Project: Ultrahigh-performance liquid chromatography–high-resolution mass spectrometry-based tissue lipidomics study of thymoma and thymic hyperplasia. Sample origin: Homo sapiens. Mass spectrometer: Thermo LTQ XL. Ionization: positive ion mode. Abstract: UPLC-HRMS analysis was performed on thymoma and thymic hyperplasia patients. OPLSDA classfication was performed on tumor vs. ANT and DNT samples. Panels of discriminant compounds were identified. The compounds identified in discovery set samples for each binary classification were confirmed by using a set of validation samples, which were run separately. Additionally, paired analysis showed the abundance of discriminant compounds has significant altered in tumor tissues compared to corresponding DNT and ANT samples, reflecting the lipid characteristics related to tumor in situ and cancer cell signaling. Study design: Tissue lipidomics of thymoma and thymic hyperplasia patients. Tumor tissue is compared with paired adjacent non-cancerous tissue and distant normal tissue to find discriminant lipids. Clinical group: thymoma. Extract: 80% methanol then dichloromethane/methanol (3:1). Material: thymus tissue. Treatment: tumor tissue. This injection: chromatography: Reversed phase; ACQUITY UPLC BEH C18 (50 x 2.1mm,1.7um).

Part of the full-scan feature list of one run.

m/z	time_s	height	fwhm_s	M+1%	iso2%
624.415	361	2.9e4	9	34	-
788.540	361	2.6e4	11	54	-
116.143	361	2.0e4	14	-	-
540.558	361	1.8e4	11	33	-
714.540	361	1.4e4	12	57	-
552.496	362	1.0e5	8	29	-
738.505	362	9.9e4	10	34	8
145.169	362	4.1e4	11	-	-
196.796	362	2.0e4	8	-	-
330.336	362	1.6e4	14	24	-
742.537	363	3.4e4	8	38	-
810.525	363	3.1e4	16	58	15
115.122	363	2.3e4	16	-	-
436.340	363	1.8e4	16	-	-
1192.798	363	1.7e4	7	83	-
928.587	364	7.9e4	12	40	-
429.403	364	2.9e4	15	27	-
756.590	366	3.4e4	8	45	-
196.791	366	1.5e4	6	-	-
631.494	367	8.0e4	8	37	8
814.555	367	1.8e4	11	53	-
766.573	368	9.8e4	13	42	9
283.299	369	1.1e5	8	15	-
430.379	369	9.9e4	7	30	4
241.252	369	7.5e4	7	9	-
586.436	369	5.0e4	8	31	9
603.463	370	2.3e4	8	34	-
445.366	371	9.3e4	8	22	-
309.315	371	1.9e4	10	-	-
196.796	371	1.9e4	6	-	-
808.616	371	9.4e4	12	50	12
266.284	371	4.5e4	10	-	-
756.532	371	4.4e4	12	-	-
429.371	371	3.5e4	11	-	-
756.599	371	1.9e4	15	46	39
756.615	371	1.7e4	10	47	-
756.487	371	1.7e4	12	60	-
808.546	372	8.0e4	12	46	13
808.653	372	4.2e4	7	41	16
808.510	372	3.5e4	6	49	-
544.455	372	1.8e4	18	-	-
756.502	372	1.4e4	12	-	-
760.510	373	2.4e4	17	43	-
202.148	373	2.3e4	13	-	-
198.686	373	1.5e4	13	-	-
744.576	374	1.4e4	9	-	-
830.563	375	2.5e4	14	47	-
842.586	375	2.0e4	19	-	-
809.623	376	4.5e4	11	26	-
808.662	376	3.5e4	7	46	-
809.545	376	3.4e4	11	-	-
808.501	376	3.0e4	10	48	-
686.555	376	2.3e4	10	34	-
808.678	376	1.8e4	13	-	-
808.487	376	1.7e4	12	-	-
808.557	377	8.2e4	10	-	-
782.543	377	2.6e4	10	52	-
745.580	377	2.5e4	14	41	-
808.687	377	1.9e4	10	43	-
808.643	378	2.8e4	16	-	-
820.580	378	2.7e4	15	42	-
808.516	378	2.4e4	14	-	-
807.533	378	1.8e4	9	-	-
198.682	378	1.5e4	13	-	-
806.531	379	3.3e4	12	52	55
782.605	379	3.2e4	15	-	-
787.530	379	1.5e4	15	-	-
878.615	380	3.7e4	11	53	18
716.557	381	3.7e4	14	29	-
764.541	382	7.1e4	10	41	-
835.590	382	4.7e4	8	20	-
691.573	382	1.5e4	9	-	-
576.548	383	1.4e5	8	28	6
786.526	383	3.5e4	13	-	-
436.340	383	1.7e4	13	18	-
736.583	384	3.5e4	9	44	-
116.143	384	1.9e4	13	-	-
790.556	385	8.5e4	8	42	14
1135.705	385	2.9e4	9	74	23
884.612	385	2.9e4	10	55	19
786.598	386	5.4e4	10	57	17
115.122	386	2.3e4	15	-	-
818.602	387	3.1e4	10	48	17
429.403	387	2.5e4	11	-	-
196.797	388	2.0e4	10	-	-
492.476	389	5.5e4	6	25	-
602.564	389	1.5e4	10	59	-
725.553	392	4.7e4	14	-	-
705.604	392	1.6e4	6	-	-
773.535	393	4.1e4	15	45	-
704.490	393	2.7e4	14	-	-
703.397	393	2.1e4	16	-	-
766.571	394	1.4e5	12	40	10
904.587	395	9.8e4	14	41	16
703.631	395	9.1e4	9	-	-
726.556	395	2.4e4	14	23	-
703.368	395	2.1e4	6	194	-
703.791	395	2.0e4	13	-	-
703.778	395	1.8e4	14	39	-
703.890	395	1.6e4	6	118	-
703.929	395	1.5e4	10	97	-
704.548	396	1.0e5	13	-	-
703.527	396	9.1e4	13	-	-
703.507	396	6.3e4	12	-	-
703.480	396	4.8e4	15	45	18
703.497	396	4.2e4	14	55	22
685.563	396	2.5e4	10	-	-
1066.832	396	1.4e4	10	135	-
704.609	397	1.2e5	10	23	-
703.616	397	1.2e5	10	46	23
703.658	397	5.9e4	15	31	22
715.549	397	3.0e4	12	83	-
705.561	397	3.0e4	13	-	-
704.660	397	2.7e4	15	49	-
703.403	397	2.0e4	10	108	-
703.331	397	1.6e4	6	81	-
156.352	397	1.5e4	8	-	-
705.522	397	1.4e4	5	-	-
156.240	398	2.6e4	6	-	-
176.021	398	2.2e4	12	-	-
703.842	398	2.1e4	11	53	-
703.304	398	1.7e4	9	89	-
705.748	398	1.4e4	10	-	-
607.612	398	6.5e4	13	33	-
704.532	398	5.2e4	6	-	-
708.556	398	2.5e4	12	-	-
703.799	398	2.0e4	14	53	-
703.882	398	1.5e4	11	124	-
175.896	399	4.2e4	15	15	-
706.509	399	3.0e4	6	43	-
705.551	399	2.5e4	14	-	-
703.343	399	2.2e4	12	158	-
703.821	399	1.6e4	11	-	-
703.897	399	1.5e4	9	71	-
703.520	400	1.0e5	10	43	-
703.637	400	9.2e4	10	48	-
703.648	400	6.3e4	9	39	17
704.514	400	3.0e4	13	-	-
812.611	400	2.1e4	9	34	-
176.146	400	1.9e4	15	-	-
703.324	400	1.7e4	8	103	-
703.873	400	1.5e4	13	56	-
706.480	400	1.4e4	8	-	-
704.710	401	1.6e4	13	-	-
733.578	402	2.7e4	5	-	-
581.559	402	2.0e4	11	57	-
196.798	403	3.1e4	4	-	-
518.491	404	6.4e4	11	23	-
783.620	404	5.1e4	4	-	-
732.597	404	4.1e4	3	-	-
888.592	404	1.5e4	15	-	-
782.391	405	2.5e4	15	104	-
769.593	405	2.5e4	21	-	-
707.584	405	1.9e4	13	-	-
185.376	405	1.9e4	7	-	-
755.051	405	1.7e4	5	110	-
794.748	405	1.4e4	5	-	-
782.500	406	1.1e5	14	-	-
783.518	406	7.2e4	12	30	-
796.580	406	6.9e4	19	-	-
703.535	406	6.1e4	3	-	-
782.694	406	4.9e4	14	58	-
782.448	406	4.6e4	12	72	-
784.550	406	2.9e4	6	-	-
782.413	406	2.6e4	4	-	-
749.530	406	2.5e4	10	-	-
783.746	406	2.2e4	9	-	-
707.561	406	1.6e4	16	-	-
782.934	406	1.5e4	9	-	-
786.592	406	1.5e4	4	-	-
818.601	407	7.2e4	12	55	-
198.683	407	3.0e4	11	-	-
782.810	407	2.3e4	10	-	-
805.551	407	1.8e4	14	-	-
782.205	407	1.4e4	13	-	-
519.497	407	1.4e4	5	-	-
196.793	407	4.7e4	5	-	-
782.822	407	3.1e4	8	69	-
783.840	407	1.7e4	9	-	-
782.277	407	1.6e4	11	-	-
748.525	408	4.2e4	21	-	-
812.539	408	3.8e4	11	59	-
782.310	408	3.0e4	8	218	-
782.297	408	2.9e4	12	107	-
173.795	408	2.7e4	6	-	-
198.686	408	2.6e4	11	-	-
195.770	408	2.5e4	10	-	-
782.265	408	2.4e4	9	141	-
173.906	408	2.4e4	9	-	-
782.957	408	2.0e4	6	-	-
783.202	408	1.9e4	8	111	-
633.627	408	1.8e4	16	-	-
189.238	408	1.4e4	16	-	-
783.623	409	7.5e4	9	27	-
195.645	409	6.5e4	13	14	-
784.551	409	5.6e4	8	-	-
732.618	409	3.8e4	6	-	-
782.320	409	3.2e4	10	190	-
195.895	409	3.2e4	14	-	-
797.584	409	2.7e4	15	-	-
783.670	409	2.6e4	14	59	-
783.814	409	2.1e4	10	-	-
809.519	409	2.0e4	6	-	-
785.117	409	2.0e4	10	52	-
782.236	409	1.8e4	10	-	-
782.917	409	1.6e4	8	137	-
898.534	409	1.6e4	10	70	-
784.828	409	1.4e4	9	-	-
782.169	409	1.4e4	9	-	-
784.402	409	1.4e4	9	-	-
808.540	410	9.2e4	11	-	-
716.566	410	5.7e4	11	52	-
804.547	410	3.2e4	13	-	-
783.661	410	2.8e4	12	-	-
782.250	410	2.3e4	10	145	-
782.879	410	2.3e4	11	71	-
782.839	410	2.0e4	12	-	-
783.433	410	1.5e4	11	110	-
783.800	410	1.5e4	10	-	-
722.511	411	5.5e4	11	42	-
196.790	411	4.1e4	5	-	-
785.596	411	3.6e4	4	-	-
783.723	411	2.9e4	8	-	-
783.698	411	2.3e4	11	-	-
782.864	411	2.3e4	8	-	-
782.968	411	1.5e4	8	111	-
783.545	412	1.4e5	12	-	-
808.524	412	4.3e4	4	-	-
782.382	412	2.8e4	6	151	-
198.679	412	2.6e4	8	-	-
783.450	412	2.4e4	12	-	-
429.229	412	2.3e4	17	-	-
810.552	412	2.0e4	11	-	-
808.739	412	2.0e4	11	-	-
965.752	412	2.0e4	5	-	-
196.795	413	4.9e4	11	-	-
783.653	413	3.1e4	15	-	-
808.756	413	2.4e4	7	-	-
810.625	413	2.4e4	9	-	-
198.857	413	2.3e4	8	-	-
808.730	413	2.3e4	9	-	-
809.499	413	1.6e4	6	-	-
808.778	413	1.4e4	6	-	-
808.653	414	6.8e4	12	-	-
792.571	414	5.3e4	14	49	-
808.449	414	2.7e4	9	-	-
830.562	414	2.3e4	11	68	-
202.399	414	2.1e4	12	-	-
808.362	414	1.6e4	6	72	-
783.533	415	6.1e4	7	-	-
794.731	415	1.9e4	19	-	-
782.616	415	1.1e5	5	-	-
732.520	415	1.0e5	20	71	-
732.594	415	7.8e4	12	33	-
202.148	415	4.3e4	12	-	-
733.524	415	4.3e4	18	-	-
742.572	415	4.3e4	20	67	-
732.649	415	3.3e4	6	46	-
810.567	415	2.9e4	11	-	-
732.450	415	2.8e4	13	-	-
732.480	415	2.2e4	12	-	-
732.586	416	1.3e5	19	46	-
732.500	416	6.3e4	11	40	-
768.588	416	4.6e4	24	-	-
736.563	416	3.6e4	8	-	-
809.526	416	3.6e4	8	-	-
732.666	416	2.7e4	7	-	-
733.501	416	2.3e4	11	-	-
884.611	416	1.8e4	11	82	-
808.644	417	7.3e4	11	50	23
808.672	417	4.0e4	11	-	-
754.573	417	3.8e4	9	44	-
808.681	417	3.3e4	12	-	-
754.534	417	1.9e4	19	67	-
808.492	418	3.7e4	11	-	-
183.140	418	3.4e4	20	-	-
848.518	418	1.6e4	9	-	-
786.525	418	1.5e4	11	-	-
809.611	419	8.0e4	8	-	-
808.625	419	6.4e4	6	-	-
734.527	419	1.7e4	9	-	-
183.391	419	1.4e4	15	-	-
732.489	420	5.8e4	11	43	-
732.462	420	3.9e4	6	39	-
808.526	420	3.7e4	4	-	-
790.571	420	3.6e4	10	45	-
732.643	420	3.5e4	8	52	-
732.436	420	2.7e4	10	-	-
732.425	420	2.5e4	8	-	-
732.658	420	2.4e4	9	-	-
928.588	420	2.3e4	9	-	-
732.410	420	2.3e4	7	-	-
732.377	420	1.4e4	8	-	-
780.587	421	3.5e4	7	40	-
733.595	421	3.5e4	17	-	-
732.386	421	1.5e4	9	101	-
732.403	421	1.5e4	11	-	-
822.597	422	2.4e4	11	-	-
733.477	422	1.5e4	11	-	-
780.548	422	4.8e4	15	-	-
168.461	422	3.4e4	4	-	-
794.743	422	2.2e4	11	-	-
186.350	422	1.7e4	7	-	-
965.790	422	1.5e4	4	-	-
618.107	422	1.4e4	4	-	-
758.364	423	5.0e4	12	-	-
759.487	423	3.7e4	7	71	-
758.399	423	3.4e4	7	190	-
758.970	423	2.2e4	8	-	-
759.134	423	2.1e4	11	-	-
758.100	423	1.9e4	4	-	-
816.549	423	1.5e4	24	-	-
759.519	424	6.4e4	5	54	-
759.336	424	2.3e4	13	199	-
758.034	424	2.1e4	4	-	-
758.270	424	1.8e4	4	-	-
762.005	424	1.5e4	17	-	-
760.698	424	1.5e4	5	-	-
758.654	425	1.2e5	18	49	19
758.490	425	9.9e4	11	51	26
758.390	425	6.1e4	15	80	-
758.353	425	5.7e4	8	151	-
759.746	425	3.0e4	18	61	-
759.351	425	2.8e4	11	63	-
760.689	425	2.8e4	9	-	-
759.385	425	2.7e4	10	122	-
759.317	425	2.5e4	8	-	-
758.136	425	2.4e4	11	-	-
759.200	425	1.8e4	13	-	-
761.133	425	1.7e4	14	-	-
760.819	425	1.6e4	6	66	-
760.956	425	1.4e4	6	-	-
758.428	426	8.7e4	14	49	18
759.633	426	8.2e4	9	-	-
758.717	426	7.2e4	13	45	-
759.463	426	4.0e4	11	-	-
762.591	426	3.9e4	5	-	-
758.901	426	3.4e4	11	50	-
758.127	426	2.8e4	13	72	-
760.017	426	2.2e4	7	84	-
874.535	426	1.8e4	17	-	-
758.010	426	1.8e4	5	-	-
758.043	426	1.8e4	6	-	-
796.521	426	1.5e4	17	-	-
758.422	427	6.8e4	19	77	-
758.793	427	5.1e4	9	49	-
759.449	427	4.0e4	17	74	-
758.874	427	4.0e4	9	51	51
758.269	427	3.5e4	9	137	-
758.835	427	3.4e4	8	77	-
758.822	427	3.1e4	18	76	-
759.711	427	2.9e4	19	-	-
764.312	427	2.4e4	11	-	-
761.078	427	1.6e4	10	-	-
760.165	427	1.4e4	6	156	-
758.336	428	4.2e4	14	86	-
168.684	428	3.9e4	8	-	-
758.301	428	3.4e4	13	120	-
758.251	428	3.3e4	7	60	43
758.258	428	3.1e4	11	-	-
758.918	428	3.0e4	16	144	-
761.000	428	2.6e4	17	-	-
758.912	428	2.6e4	14	77	-
758.206	428	2.6e4	13	69	-
759.002	428	2.3e4	12	-	-
758.930	428	2.2e4	11	145	-
758.948	428	2.0e4	11	102	-
764.673	428	1.7e4	13	-	-
774.539	428	1.6e4	13	-	-
761.282	428	1.4e4	8	90	-
759.950	428	1.4e4	10	130	-
189.645	429	8.6e4	19	18	-
759.672	429	5.9e4	11	36	-
189.770	429	5.1e4	12	-	-
758.319	429	4.0e4	14	110	-
189.895	429	3.7e4	20	-	-
758.891	429	3.1e4	12	92	-
198.692	429	2.9e4	20	-	-
758.217	429	2.7e4	8	62	-
758.954	429	2.7e4	14	74	-
757.571	429	2.7e4	11	-	-
758.170	429	2.5e4	10	-	-
429.238	429	2.3e4	7	-	-
759.844	429	2.1e4	8	94	-
758.977	429	2.0e4	6	-	-
965.780	429	1.8e4	7	-	-
759.150	429	1.6e4	16	-	-
241.448	429	1.4e4	7	-	-
758.276	430	3.5e4	4	139	-
758.962	430	3.3e4	10	149	-
758.220	430	2.7e4	10	-	-
758.191	430	2.7e4	10	-	-
759.185	430	1.7e4	12	-	-
752.540	430	1.6e4	17	-	-
758.444	430	7.4e4	15	67	25
758.432	430	6.1e4	8	80	-
758.309	430	3.8e4	15	109	-
273.493	430	3.7e4	18	-	-
198.685	430	3.4e4	14	-	-
758.236	430	3.3e4	15	-	-
